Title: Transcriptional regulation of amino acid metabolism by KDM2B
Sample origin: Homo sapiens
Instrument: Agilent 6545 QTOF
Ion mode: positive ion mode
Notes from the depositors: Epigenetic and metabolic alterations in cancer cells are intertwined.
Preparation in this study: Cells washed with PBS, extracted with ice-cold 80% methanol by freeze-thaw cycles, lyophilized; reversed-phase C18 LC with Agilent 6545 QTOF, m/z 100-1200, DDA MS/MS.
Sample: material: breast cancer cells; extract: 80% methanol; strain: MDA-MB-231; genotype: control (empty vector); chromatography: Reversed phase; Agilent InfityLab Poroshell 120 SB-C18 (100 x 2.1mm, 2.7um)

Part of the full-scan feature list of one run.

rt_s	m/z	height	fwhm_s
71	562.587	6.7e5	4
71	552.604	6.4e5	3
71	688.556	6.4e5	4
71	275.244	6.3e5	3
71	588.611	6.3e5	4
71	622.544	6.2e5	3
71	590.607	5.8e5	4
71	808.445	5.8e5	3
71	640.627	5.7e5	3
71	358.774	5.6e5	3
71	794.465	5.4e5	3
71	742.542	5.4e5	2
71	612.606	5.2e5	3
71	100.917	5.2e5	3
71	796.417	5.2e5	3
71	744.540	4.9e5	3
71	740.547	4.7e5	2
71	286.771	4.7e5	3
71	698.584	4.5e5	3
71	788.475	4.5e5	3
71	542.678	4.4e5	3
71	404.685	4.3e5	3
71	730.518	4.2e5	3
71	704.529	4.1e5	4
71	678.551	4.0e5	3
71	766.480	3.9e5	3
71	540.680	3.9e5	3
71	462.644	3.9e5	3
71	364.808	3.5e5	3
71	346.727	3.3e5	3
71	638.627	3.1e5	3
71	708.524	2.9e5	5
71	170.854	2.6e5	3
71	230.810	2.4e5	3
71	627.567	2.3e5	4
71	96.042	2.3e5	2
71	484.720	2.1e5	3
71	172.851	1.9e5	3
71	228.813	1.8e5	4
71	984.331	1.6e5	4
71	638.516	1.6e5	3
72	506.626	1.3e6	4
72	306.957	1.3e6	3
72	606.568	1.3e6	4
72	338.050	1.3e6	3
72	782.439	1.2e6	4
72	608.567	1.2e6	4
72	186.911	1.1e6	3
72	296.065	1.1e6	6
72	512.682	1.0e6	5
72	780.445	9.2e5	4
72	364.915	8.7e5	3
72	366.913	8.1e5	3
72	271.039	7.6e5	3
72	424.871	6.7e5	3
72	403.909	6.5e5	3
72	124.037	5.9e5	3
72	634.591	5.8e5	4
72	692.550	5.3e5	4
72	528.655	4.8e5	4
72	225.034	4.7e5	3
72	197.100	4.6e5	3
72	316.986	4.6e5	3
72	98.022	4.1e5	3
72	662.528	3.9e5	3
72	476.688	2.7e5	3
72	724.486	2.4e5	3
73	376.927	1.3e6	3
73	287.938	1.2e6	3
73	378.925	1.2e6	3
73	151.048	1.2e6	4
73	445.840	1.1e6	3
73	106.050	9.6e5	3
73	308.954	8.5e5	3
73	250.996	7.7e5	3
73	345.897	7.1e5	2
73	155.042	6.9e5	4
73	379.930	5.6e5	3
73	381.927	5.5e5	3
73	842.446	5.4e5	3
73	321.971	5.2e5	5
73	337.905	4.7e5	2
73	578.675	4.1e5	5
73	463.811	3.6e5	3
73	399.906	3.4e5	3
73	238.045	3.4e5	5
73	396.008	3.2e5	5
73	177.024	3.1e5	3
73	158.021	2.3e5	3
73	434.886	1.8e5	3
73	320.966	1.4e6	6
73	134.045	1.3e6	3
73	449.881	1.2e6	3
73	284.888	1.2e6	6
73	399.144	1.0e6	3
73	283.988	1.0e6	4
73	511.882	1.0e6	4
73	393.920	9.5e5	4
73	451.878	8.5e5	5
73	509.837	7.8e5	3
73	368.957	7.6e5	3
73	349.938	6.9e5	5
73	360.074	5.9e5	3
73	229.980	5.9e5	5
73	341.947	5.4e5	3
73	246.181	4.1e5	3
73	571.838	4.1e5	3
73	383.972	4.0e5	6
73	355.946	3.9e5	2
73	462.981	3.8e5	2
73	441.931	3.6e5	3
73	465.856	3.5e5	3
73	216.062	3.3e5	4
73	370.954	2.9e5	3
74	140.037	1.4e6	5
74	289.017	1.2e6	4
74	336.838	6.7e5	7
74	524.983	5.8e5	4
74	94.065	4.2e5	4
74	375.090	4.1e5	4
74	430.957	4.0e5	3
74	569.841	3.9e5	5
74	475.905	3.7e5	3
74	349.121	3.1e5	3
74	495.048	3.0e5	3
74	440.925	3.0e5	5
74	353.107	2.7e5	3
74	513.879	2.7e5	3
74	527.855	2.0e5	3
74	399.015	1.8e5	3
75	339.076	1.5e6	4
75	380.970	1.4e6	5
75	361.058	1.3e6	4
75	100.989	1.2e6	3
75	372.087	1.2e6	4
75	327.956	1.1e6	5
75	85.029	1.1e6	5
75	573.882	1.1e6	4
75	87.044	1.1e6	4
75	205.068	1.1e6	5
75	86.060	1.0e6	5
75	331.110	9.9e5	5
75	437.054	8.9e5	3
75	305.975	8.7e5	3
75	254.149	8.5e5	3
75	116.995	8.4e5	3
75	420.987	8.0e5	4
75	317.094	7.9e5	3
75	503.000	7.9e5	4
75	442.970	7.5e5	3
75	301.029	7.0e5	3
75	481.017	7.0e5	4
75	557.012	6.3e5	2
75	459.036	6.3e5	3
75	671.857	5.8e5	3
75	408.975	5.7e5	3
75	485.955	5.5e5	3
75	622.958	5.5e5	3
75	445.971	5.4e5	3
75	693.842	5.2e5	3
75	438.928	5.2e5	5
75	600.975	5.0e5	3
75	400.050	5.0e5	4
75	469.897	4.8e5	4
75	578.995	4.7e5	3
75	644.940	4.5e5	3
75	108.012	4.4e5	4
75	498.782	4.4e5	5
75	176.103	4.1e5	3
75	378.068	3.6e5	4
75	97.029	3.6e5	4
75	631.839	3.5e5	5
75	279.047	3.4e5	3
75	543.949	3.2e5	3
75	791.817	3.2e5	3
75	423.990	3.1e5	3
75	386.993	3.1e5	5
75	514.028	2.9e5	3
75	742.916	2.7e5	3
75	492.046	2.7e5	3
75	322.110	2.5e5	3
75	764.898	2.3e5	3
75	589.854	2.2e5	3
75	195.003	2.1e5	6
75	420.821	1.9e5	3
75	653.821	1.7e5	3
75	496.991	1.7e5	5
75	377.033	1.6e5	5
75	551.901	1.3e6	3
75	529.917	1.1e6	3
75	113.000	1.1e6	5
75	502.824	1.0e6	4
75	180.086	9.7e5	10
75	480.842	9.5e5	3
75	249.071	8.6e5	4
75	404.847	8.2e5	6
75	144.102	6.8e5	3
75	187.000	6.5e5	5
75	398.839	6.5e5	3
75	622.783	6.4e5	3
75	139.086	6.2e5	3
75	649.877	6.0e5	3
75	440.824	5.8e5	5
75	271.053	5.0e5	3
75	425.934	4.7e5	3
75	458.860	4.7e5	3
75	166.053	4.4e5	5
75	600.800	4.4e5	3
75	103.039	3.9e5	15
75	500.928	3.2e5	4
75	698.953	2.9e5	3
75	565.931	2.7e5	3
75	252.107	2.6e5	5
75	567.874	2.6e5	3
75	560.782	2.2e5	5
75	233.063	1.7e5	7
75	183.086	1.6e5	5
75	174.895	1.5e5	6
76	136.048	1.3e6	3
76	173.164	7.1e5	3
76	181.033	5.1e5	5
76	452.054	3.5e5	5
76	462.805	2.5e5	6
76	706.065	2.2e5	3
76	111.044	1.9e5	10
76	562.929	1.7e5	4
77	282.118	8.9e5	5
77	229.129	6.0e5	3
77	404.025	3.1e5	5
77	389.179	2.6e5	3
77	891.968	1.9e5	7
77	489.114	1.7e5	6
77	315.142	4.2e5	3
78	115.037	1.2e6	4
78	354.077	6.5e5	7
78	365.105	5.8e5	7
78	192.987	5.2e5	5
78	235.092	5.0e5	6
78	374.782	4.6e5	6
78	426.007	4.0e5	5
78	364.037	2.8e5	4
78	362.984	2.7e5	10
78	474.035	2.4e5	5
78	432.740	2.4e5	7
78	328.755	1.6e5	5
78	262.103	1.6e5	4
78	516.723	1.6e5	7
79	185.042	1.0e6	5
79	205.081	7.5e5	3
79	270.797	3.9e5	5
79	292.102	3.4e5	7
79	173.042	2.7e5	8
79	447.988	2.5e5	4
79	454.722	2.3e5	5
79	412.035	2.1e5	5
79	315.969	2.0e5	5
79	252.946	1.9e5	5
79	332.912	1.8e5	6
79	913.949	1.6e5	8
79	111.055	1.5e5	10
79	212.953	5.9e5	7
79	302.037	4.6e5	5
79	342.970	3.4e5	3
79	167.031	3.0e5	6
79	534.378	2.2e5	4
79	384.966	2.2e5	5
79	275.951	2.2e5	4
79	286.212	1.9e5	3
79	892.290	1.9e5	5
79	255.966	1.8e5	3
79	1054.338	1.7e5	5
79	158.096	1.7e5	7
80	337.159	1.1e6	5
80	223.012	1.0e6	3
80	222.097	7.8e5	7
80	161.092	7.4e5	5
80	141.065	5.2e5	4
80	260.052	4.4e5	5
80	280.970	4.3e5	3
80	196.073	3.8e5	5
80	228.021	3.3e5	3
80	98.060	3.1e5	7
80	253.969	2.1e5	4
81	277.088	3.8e5	5
81	181.044	3.5e5	3
81	298.100	3.1e5	4
81	217.993	2.6e5	3
81	234.935	1.7e5	6
81	290.875	1.7e5	7
81	204.086	1.4e6	6
81	216.922	9.7e5	5
81	276.119	8.4e5	7
81	793.994	8.2e5	8
81	448.972	5.0e5	6
81	193.131	4.4e5	5
81	285.069	3.6e5	10
81	218.919	3.6e5	5
81	232.024	3.6e5	7
81	427.095	3.4e5	5
81	178.070	2.7e5	6
81	470.954	2.7e5	5
81	264.852	2.5e5	5
81	214.969	2.5e5	8
81	241.079	2.4e5	5
82	731.991	9.6e5	5
82	163.976	9.3e5	5
82	263.087	8.1e5	6
82	330.138	7.6e5	5
82	772.010	7.4e5	9
82	172.003	6.2e5	3
82	226.951	4.8e5	5
82	611.026	4.4e5	7
82	589.044	3.9e5	10
82	690.007	3.7e5	7
82	750.029	3.5e5	9
82	351.068	3.5e5	3
82	789.950	3.2e5	5
82	172.152	3.1e5	11
82	633.008	2.8e5	5
82	134.996	2.7e5	5
82	181.987	2.6e5	6
82	646.044	2.5e5	5
82	851.949	2.4e5	7
82	742.021	2.2e5	3
82	186.077	2.2e5	5
82	393.052	2.1e5	4
82	266.849	2.0e5	5
82	703.015	1.8e5	3
82	682.021	1.7e5	3
82	177.956	1.6e5	5
82	232.896	1.6e5	5
82	295.102	1.5e5	3
83	406.132	8.1e5	4
83	663.042	5.5e5	3
83	426.990	5.3e5	17
83	668.025	5.2e5	4
83	187.126	4.6e5	12
83	641.060	3.6e5	3
83	652.554	2.9e5	3
83	573.948	1.3e6	3
83	625.114	5.9e5	6
83	595.930	5.6e5	3
83	255.097	4.3e5	5
83	189.073	4.2e5	3
83	568.184	3.4e5	6
83	602.010	3.3e5	2
83	190.118	3.0e5	4
83	613.002	2.6e5	2
83	671.924	2.5e5	8
83	591.018	1.6e5	5
83	384.149	1.5e5	4
84	246.090	1.1e6	3
84	368.022	3.7e5	3
84	591.959	3.5e5	3
84	649.943	2.9e5	10
84	562.027	2.6e5	3
84	571.952	2.6e5	3
84	613.942	2.2e5	2
84	567.940	2.1e5	8
84	730.237	1.8e5	7
84	584.088	1.8e5	6
84	527.157	1.6e5	5
84	379.652	1.6e5	4
84	441.171	1.5e5	5
85	238.038	1.3e6	3
85	877.048	1.1e6	2
85	549.972	1.1e6	3
85	231.097	1.1e6	4
85	855.065	1.1e6	3
85	957.015	7.3e5	3
85	604.043	7.0e5	3
85	314.084	5.8e5	3
85	569.977	5.8e5	4
85	216.631	5.6e5	3
85	216.029	5.6e5	3
85	899.027	5.4e5	3
85	935.029	5.4e5	3
85	547.996	5.1e5	3
85	978.994	4.3e5	3
85	363.187	4.3e5	3
85	594.993	4.1e5	3
85	343.234	3.8e5	5
85	599.948	3.2e5	3
85	422.035	3.1e5	16
85	442.155	3.0e5	3
85	357.249	3.0e5	5
85	1057.099	2.9e5	3
85	292.102	2.7e5	3
85	545.959	2.6e5	7
85	440.097	2.6e5	3
85	714.508	2.5e5	2
85	286.104	2.2e5	3
85	703.515	2.2e5	5
85	1009.087	2.0e5	3
85	525.028	2.0e5	10
85	566.996	2.0e5	2
85	200.175	1.9e5	7
85	629.937	1.9e5	3
85	320.108	1.8e5	3
85	516.009	1.8e5	3
